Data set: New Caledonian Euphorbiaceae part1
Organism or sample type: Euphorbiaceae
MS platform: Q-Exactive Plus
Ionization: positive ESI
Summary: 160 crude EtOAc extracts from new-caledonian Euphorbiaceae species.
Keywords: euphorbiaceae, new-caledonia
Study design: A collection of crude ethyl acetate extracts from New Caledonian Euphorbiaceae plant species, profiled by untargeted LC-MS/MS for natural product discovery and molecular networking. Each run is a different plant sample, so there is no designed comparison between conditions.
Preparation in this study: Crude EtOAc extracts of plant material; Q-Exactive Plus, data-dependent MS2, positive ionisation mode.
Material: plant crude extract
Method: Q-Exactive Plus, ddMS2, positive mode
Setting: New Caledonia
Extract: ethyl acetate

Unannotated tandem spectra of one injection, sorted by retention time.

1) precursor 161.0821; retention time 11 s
LOW, 0-5%: m/z 67.030, 69.045, 108.056, 133.100, 66.034
MID, 5-30%: m/z 121.063, 96.045, 134.071, 95.061, 119.061, 111.056, 79.029, 92.050, 54.034
HIGH, 30-100%: m/z 161.082, 120.056, 93.045, 68.050

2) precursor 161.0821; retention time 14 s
LOW, 0-5%: m/z 67.030, 136.051, 105.070, 92.050, 105.045, 107.060, 64.904
MID, 5-30%: m/z 121.064, 96.045, 95.061, 134.071, 119.061, 54.034, 79.030, 64.897, 64.900, 69.045, 111.055
HIGH, 30-100%: m/z 161.082, 120.056, 93.045, 68.050

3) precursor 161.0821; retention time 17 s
LOW, 0-5%: m/z 66.035, 67.030, 101.019, 107.060, 82.074
MID, 5-30%: m/z 119.061, 134.071, 95.061, 79.030, 96.045, 121.063, 54.035, 69.045, 111.055, 92.050
HIGH, 30-100%: m/z 161.082, 120.056, 93.045, 68.050

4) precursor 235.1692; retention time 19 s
MID, 5-30%: m/z 235.169, 179.107, 57.071
HIGH, 30-100%: m/z 64.034

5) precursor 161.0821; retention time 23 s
LOW, 0-5%: m/z 69.045, 122.050, 94.041, 107.060, 94.053, 100.874, 50.053
MID, 5-30%: m/z 121.064, 96.045, 95.061, 134.071, 111.056, 119.061, 54.035, 108.056, 79.029, 92.050, 67.030
HIGH, 30-100%: m/z 161.082, 120.056, 93.045, 68.050

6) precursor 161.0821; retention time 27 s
LOW, 0-5%: m/z 108.056, 92.050, 107.060, 66.034, 67.030, 94.053, 94.040, 105.045, 146.059
MID, 5-30%: m/z 121.064, 119.061, 95.061, 134.071, 54.035, 79.030, 69.045, 111.055
HIGH, 30-100%: m/z 161.082, 120.056, 93.045, 68.050, 96.045

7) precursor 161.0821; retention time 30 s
LOW, 0-5%: m/z 136.050, 72.901, 94.040, 105.069, 57.934, 57.988
MID, 5-30%: m/z 134.071, 96.045, 121.064, 95.061, 79.030, 54.035, 119.061, 92.050, 69.045
HIGH, 30-100%: m/z 161.082, 120.056, 93.045, 68.050

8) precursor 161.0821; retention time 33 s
LOW, 0-5%: m/z 69.045, 119.085, 66.034, 94.040, 80.051, 108.055
MID, 5-30%: m/z 96.045, 95.061, 119.060, 79.030, 134.071, 92.050, 54.035, 111.055
HIGH, 30-100%: m/z 161.082, 120.056, 93.045, 68.050, 121.064

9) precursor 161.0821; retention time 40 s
LOW, 0-5%: m/z 124.075, 105.045
MID, 5-30%: m/z 64.039, 119.061, 96.045, 121.064, 95.061, 134.071, 79.030, 92.050, 108.055, 119.086, 54.035, 111.056
HIGH, 30-100%: m/z 161.082, 120.056, 93.045, 68.050, 64.035

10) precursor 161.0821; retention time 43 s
LOW, 0-5%: m/z 92.050, 111.055, 146.059, 81.046, 110.912, 108.056, 66.883, 82.916
MID, 5-30%: m/z 96.045, 95.061, 119.061, 134.071, 79.030, 54.035, 69.045, 67.030
HIGH, 30-100%: m/z 161.082, 120.056, 93.045, 68.050, 121.064

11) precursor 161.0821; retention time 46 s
LOW, 0-5%: m/z 67.030, 66.034, 107.061, 94.053, 78.034, 144.056
MID, 5-30%: m/z 96.045, 121.064, 119.061, 134.072, 95.061, 79.030, 54.034, 111.055, 92.050, 69.045
HIGH, 30-100%: m/z 161.082, 120.056, 93.045, 68.050

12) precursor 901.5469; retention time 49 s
LOW, 0-5%: m/z 527.207, 501.233, 69.070, 563.223, 473.189, 530.227, 500.210, 823.513, 471.217, 489.226, 562.216
MID, 5-30%: m/z 573.211, 499.211, 529.221, 517.221, 546.219, 605.237, 555.201, 574.214, 518.227, 535.233
HIGH, 30-100%: m/z 545.216

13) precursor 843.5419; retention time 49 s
LOW, 0-5%: m/z 537.250, 492.212, 522.258, 69.071, 493.263
MID, 5-30%: m/z 521.255, 504.248, 491.207, 566.248, 477.266
HIGH, 30-100%: m/z 503.244, 565.245

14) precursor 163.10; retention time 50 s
LOW, 0-5%: m/z 71.941, 115.943, 99.948, 111.968, 54.035
MID, 5-30%: m/z 72.938, 84.960, 131.974, 90.948, 112.967
HIGH, 30-100%: m/z 113.964

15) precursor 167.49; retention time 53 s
LOW, 0-5%: m/z 117.960, 102.948
MID, 5-30%: m/z 78.014, 61.011, 157.011, 116.909, 150.951, 90.948, 62.991, 71.930, 115.984, 134.956, 114.986, 72.938, 62.019, 123.992, 124.990, 89.940, 81.017
HIGH, 30-100%: m/z 134.920, 79.022, 152.930

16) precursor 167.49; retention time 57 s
LOW, 0-5%: m/z 144.988
MID, 5-30%: m/z 152.930, 78.014, 61.011, 116.909, 90.948, 150.951, 62.991, 71.930, 134.956, 114.986, 72.938, 143.967, 139.000, 62.019, 89.940, 115.984, 124.990, 141.016
HIGH, 30-100%: m/z 134.920, 79.022, 157.011

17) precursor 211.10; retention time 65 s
LOW, 0-5%: m/z 138.063, 119.049, 166.122, 176.107, 98.060, 110.060, 211.096, 153.054, 150.951, 133.065
MID, 5-30%: m/z 152.107, 147.044, 194.117, 151.075, 179.070
HIGH, 30-100%: m/z 137.060

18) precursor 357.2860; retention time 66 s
LOW, 0-5%: m/z 113.107, 228.179, 245.205, 69.070, 341.262, 228.159
MID, 5-30%: m/z 209.165, 96.081, 339.275, 322.248, 226.191
HIGH, 30-100%: m/z 227.175, 114.091, 244.202, 357.286, 340.259, 131.118

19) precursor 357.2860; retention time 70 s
LOW, 0-5%: m/z 228.179, 235.058, 253.068, 341.263
MID, 5-30%: m/z 209.165, 96.081, 322.248, 339.274, 226.191, 113.108
HIGH, 30-100%: m/z 227.175, 114.091, 244.202, 357.286, 340.259, 131.118

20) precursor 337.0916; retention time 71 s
MID, 5-30%: m/z 215.070, 217.049, 218.057, 235.060, 189.054, 229.086, 243.064, 197.060, 101.024, 161.060, 169.065, 275.090, 193.085
HIGH, 30-100%: m/z 191.070, 187.039, 277.070, 260.068, 262.047, 204.042, 131.049, 245.044, 219.065

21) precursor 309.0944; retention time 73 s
MID, 5-30%: m/z 154.985, 256.794, 297.026, 151.037, 137.923, 167.157
HIGH, 30-100%: m/z 309.095

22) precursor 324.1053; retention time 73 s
LOW, 0-5%: m/z 166.062, 98.975
MID, 5-30%: m/z 228.928, 294.179, 246.940, 64.004, 263.942, 245.931, 230.907, 134.957
HIGH, 30-100%: m/z 324.105, 64.000

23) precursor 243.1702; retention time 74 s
LOW, 0-5%: m/z 115.095, 181.049, 208.133, 63.931, 140.047, 67.055
MID, 5-30%: m/z 113.060, 131.118
HIGH, 30-100%: m/z 114.091, 85.065

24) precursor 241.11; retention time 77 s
LOW, 0-5%: m/z 154.063, 198.994
MID, 5-30%: m/z 192.078, 102.970, 114.091
HIGH, 30-100%: m/z 84.960, 180.984, 162.973, 181.086

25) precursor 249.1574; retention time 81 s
LOW, 0-5%: m/z 203.071, 177.053, 139.039, 84.119
MID, 5-30%: m/z 188.925, 170.914
HIGH, 30-100%: m/z 249.157

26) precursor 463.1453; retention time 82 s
LOW, 0-5%: m/z 235.060, 247.060, 259.060, 169.050, 85.029, 69.034
MID, 5-30%: m/z 266.076, 193.050, 211.060, 181.049, 206.051
HIGH, 30-100%: m/z 205.047

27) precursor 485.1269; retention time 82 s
LOW, 0-5%: m/z 275.073, 102.091, 191.032, 318.086, 176.139
MID, 5-30%: m/z 353.083
HIGH, 30-100%: m/z 485.125, 317.084

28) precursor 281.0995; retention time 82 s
LOW, 0-5%: m/z 207.060, 274.779, 153.017, 109.022
MID, 5-30%: m/z 235.141
HIGH, 30-100%: m/z 206.055, 281.099

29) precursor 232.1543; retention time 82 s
LOW, 0-5%: m/z 101.060, 96.081, 115.095, 115.076, 69.070, 215.147
MID, 5-30%: m/z 214.144, 132.102, 55.055
HIGH, 30-100%: m/z 114.092

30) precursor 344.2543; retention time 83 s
LOW, 0-5%: m/z 89.060, 214.144, 55.055
MID, 5-30%: m/z 131.118, 326.243, 327.226, 244.202, 228.159, 96.081
HIGH, 30-100%: m/z 114.092, 227.175

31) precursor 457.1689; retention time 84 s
LOW, 0-5%: m/z 113.021, 426.148, 95.011, 112.013, 396.801, 127.083
MID, 5-30%: m/z 259.078, 427.157, 185.042, 263.089, 203.053, 201.037, 221.077
HIGH, 30-100%: m/z 457.167, 220.070

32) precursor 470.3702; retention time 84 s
LOW, 0-5%: m/z 341.266, 210.148, 69.070
MID, 5-30%: m/z 453.343, 96.081, 131.118, 226.191, 452.359, 228.159, 339.275, 113.108, 358.289, 435.333, 228.179
HIGH, 30-100%: m/z 114.091, 227.175, 357.286, 470.370, 244.202, 209.165, 340.258, 322.248

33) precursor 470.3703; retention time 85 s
MID, 5-30%: m/z 340.258, 470.370, 322.249, 96.081, 453.347, 131.118, 226.191, 228.179, 358.289, 341.263, 452.359, 323.252, 115.095, 228.159, 339.275, 245.205, 454.346
HIGH, 30-100%: m/z 114.092, 227.175, 209.165, 244.202, 357.286

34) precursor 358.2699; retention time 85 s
LOW, 0-5%: m/z 63.971, 131.118, 113.108, 69.070, 115.076, 229.163
MID, 5-30%: m/z 358.270, 341.243, 340.259, 209.165, 132.102, 96.081, 322.249
HIGH, 30-100%: m/z 114.092, 228.159, 227.175, 245.186

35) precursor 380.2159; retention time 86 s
LOW, 0-5%: m/z 267.187, 64.083
MID, 5-30%: m/z 64.079
HIGH, 30-100%: m/z 266.184, 380.214

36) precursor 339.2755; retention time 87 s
LOW, 0-5%: m/z 226.191, 64.947, 113.107, 131.118, 322.250, 69.070
MID, 5-30%: m/z 227.175, 96.081, 209.165
HIGH, 30-100%: m/z 339.275, 114.091

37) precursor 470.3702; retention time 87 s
LOW, 0-5%: m/z 358.288, 210.167, 454.350, 210.149, 115.095
MID, 5-30%: m/z 226.191, 453.344, 131.118, 96.081, 452.358, 339.274, 228.159, 113.108, 435.332
HIGH, 30-100%: m/z 114.091, 227.175, 357.285, 470.370, 244.202, 340.259, 209.165, 322.249

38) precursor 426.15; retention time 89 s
MID, 5-30%: m/z 207.065, 264.122, 63.930, 294.101, 232.149
HIGH, 30-100%: m/z 63.934, 70.066, 293.099

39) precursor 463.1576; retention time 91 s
LOW, 0-5%: m/z 206.050, 102.092
MID, 5-30%: m/z 236.066, 266.077, 463.157
HIGH, 30-100%: m/z 205.047

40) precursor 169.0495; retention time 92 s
LOW, 0-5%: m/z 127.039, 150.951, 154.026, 65.039, 152.930, 123.044, 142.058, 155.034, 111.008, 110.036
MID, 5-30%: m/z 126.031, 111.044, 151.039, 134.920, 93.034, 125.060, 61.011, 81.034, 79.022
HIGH, 30-100%: m/z 141.054, 169.049, 109.029

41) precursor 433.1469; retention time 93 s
LOW, 0-5%: m/z 411.143, 157.828, 144.904, 232.135
MID, 5-30%: m/z 191.953, 64.085, 433.146, 237.070, 89.060
HIGH, 30-100%: m/z 205.047, 236.065, 64.088

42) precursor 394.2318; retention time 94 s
LOW, 0-5%: m/z 377.204, 267.188
MID, 5-30%: m/z 266.183
HIGH, 30-100%: m/z 394.231

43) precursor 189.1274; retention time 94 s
LOW, 0-5%: m/z 172.120, 131.085, 133.101, 161.132, 79.022, 143.085
MID, 5-30%: m/z 147.117, 145.101, 119.086, 159.117, 144.947, 147.080, 174.104, 105.070, 69.034
HIGH, 30-100%: m/z 189.127, 171.117, 156.093

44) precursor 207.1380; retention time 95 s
LOW, 0-5%: m/z 124.120
MID, 5-30%: m/z 109.102, 149.096, 147.117, 189.127, 121.101, 184.969, 119.086, 151.075, 125.060, 81.070, 105.070, 107.086, 147.080, 165.127, 161.133, 123.081, 145.101, 95.086
HIGH, 30-100%: m/z 85.029, 123.117, 207.138

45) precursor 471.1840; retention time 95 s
LOW, 0-5%: m/z 234.063, 440.167, 95.011, 112.013, 205.047, 219.062, 279.120, 114.091, 126.029, 82.039
MID, 5-30%: m/z 259.079, 185.042, 441.173, 141.054, 235.092, 113.021, 277.105, 203.052, 201.037, 309.131
HIGH, 30-100%: m/z 471.182, 234.086

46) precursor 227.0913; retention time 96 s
LOW, 0-5%: m/z 55.018, 167.004, 167.070, 182.053, 114.092, 95.050
MID, 5-30%: m/z 209.081, 123.044, 181.084
HIGH, 30-100%: m/z 181.049, 73.029, 140.047, 155.070

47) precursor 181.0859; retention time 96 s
LOW, 0-5%: m/z 174.985, 107.049, 120.057, 135.080, 121.101, 119.049, 61.011
MID, 5-30%: m/z 91.055, 149.060, 84.960, 103.055, 152.952, 136.952, 138.068, 157.011, 95.050, 148.051, 151.039
HIGH, 30-100%: m/z 181.086, 121.065, 93.070, 166.062

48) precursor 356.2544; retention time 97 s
LOW, 0-5%: m/z 244.202, 190.122, 113.107, 226.191, 228.159, 207.149, 115.095
MID, 5-30%: m/z 208.133, 227.175, 131.118, 85.065, 113.060, 96.081
HIGH, 30-100%: m/z 114.091

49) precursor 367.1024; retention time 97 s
LOW, 0-5%: m/z 83.050, 269.863, 105.069
MID, 5-30%: m/z 69.034, 55.018, 183.065, 167.070, 95.049, 161.060, 181.049, 249.076, 140.046, 185.059, 213.055, 113.023, 219.064
HIGH, 30-100%: m/z 223.060, 123.044, 155.070, 99.044

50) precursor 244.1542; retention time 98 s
LOW, 0-5%: m/z 115.095
MID, 5-30%: m/z 132.102
HIGH, 30-100%: m/z 114.091, 85.065, 113.060

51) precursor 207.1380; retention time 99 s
MID, 5-30%: m/z 123.117, 105.070, 85.029, 151.075, 165.127, 67.055, 137.096, 147.080, 91.055, 109.065, 133.101
HIGH, 30-100%: m/z 149.096, 95.086, 123.081, 207.138, 189.127, 119.086, 161.132, 147.117, 184.969, 121.101, 107.086

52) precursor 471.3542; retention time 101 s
LOW, 0-5%: m/z 342.247, 210.168, 245.162, 359.273
MID, 5-30%: m/z 96.081, 454.330, 132.101, 226.190, 113.107, 229.161, 435.331
HIGH, 30-100%: m/z 114.091, 228.159, 358.269, 227.175, 471.353, 245.186, 341.242, 209.165, 453.343, 340.259, 322.249

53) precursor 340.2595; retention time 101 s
LOW, 0-5%: m/z 97.065, 79.055, 115.076, 226.894, 224.897, 150.950
MID, 5-30%: m/z 322.248, 226.191, 69.070, 228.159, 210.168
HIGH, 30-100%: m/z 209.165, 114.091, 96.081, 340.259, 227.175, 113.107

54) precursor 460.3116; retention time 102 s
LOW, 0-5%: m/z 87.044, 177.112, 88.079
MID, 5-30%: m/z 133.086, 205.047
HIGH, 30-100%: m/z 89.060

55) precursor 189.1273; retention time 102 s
LOW, 0-5%: m/z 143.086, 161.096, 95.050, 137.012, 109.065
MID, 5-30%: m/z 156.093, 147.117, 145.101, 119.086, 159.117, 144.947, 174.104, 105.070, 147.080, 69.034, 131.085, 107.086, 133.101, 79.022, 161.132
HIGH, 30-100%: m/z 189.127, 171.117

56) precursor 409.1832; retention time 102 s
LOW, 0-5%: m/z 285.095, 247.131, 229.120, 153.018, 100.870, 324.263, 96.989
HIGH, 30-100%: m/z 409.183

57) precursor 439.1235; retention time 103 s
LOW, 0-5%: m/z 103.039, 121.065, 63.892, 187.075, 191.071, 171.028, 154.022, 233.080, 127.039, 163.075, 109.029, 255.049, 63.896, 161.059, 81.034
MID, 5-30%: m/z 149.060, 167.070, 85.029, 215.070, 137.060
HIGH, 30-100%: m/z 153.018

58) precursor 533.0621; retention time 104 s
LOW, 0-5%: m/z 283.961, 225.954, 291.967, 273.991
MID, 5-30%: m/z 330.989, 242.957, 277.949, 63.992, 153.018, 63.988, 266.957, 348.996, 218.003, 305.009, 290.959, 278.957, 259.961
HIGH, 30-100%: m/z 347.993, 241.951, 265.950, 329.982, 224.947

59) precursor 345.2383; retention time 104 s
LOW, 0-5%: m/z 69.070, 137.060, 55.055, 115.076, 214.143, 229.162, 101.060, 115.095
MID, 5-30%: m/z 327.228, 245.186, 132.102, 227.175, 96.081
HIGH, 30-100%: m/z 114.091, 228.159

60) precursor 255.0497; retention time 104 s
LOW, 0-5%: m/z 171.029, 109.029, 255.050, 63.936, 154.022
MID, 5-30%: m/z 85.029, 127.039, 57.034
HIGH, 30-100%: m/z 153.018
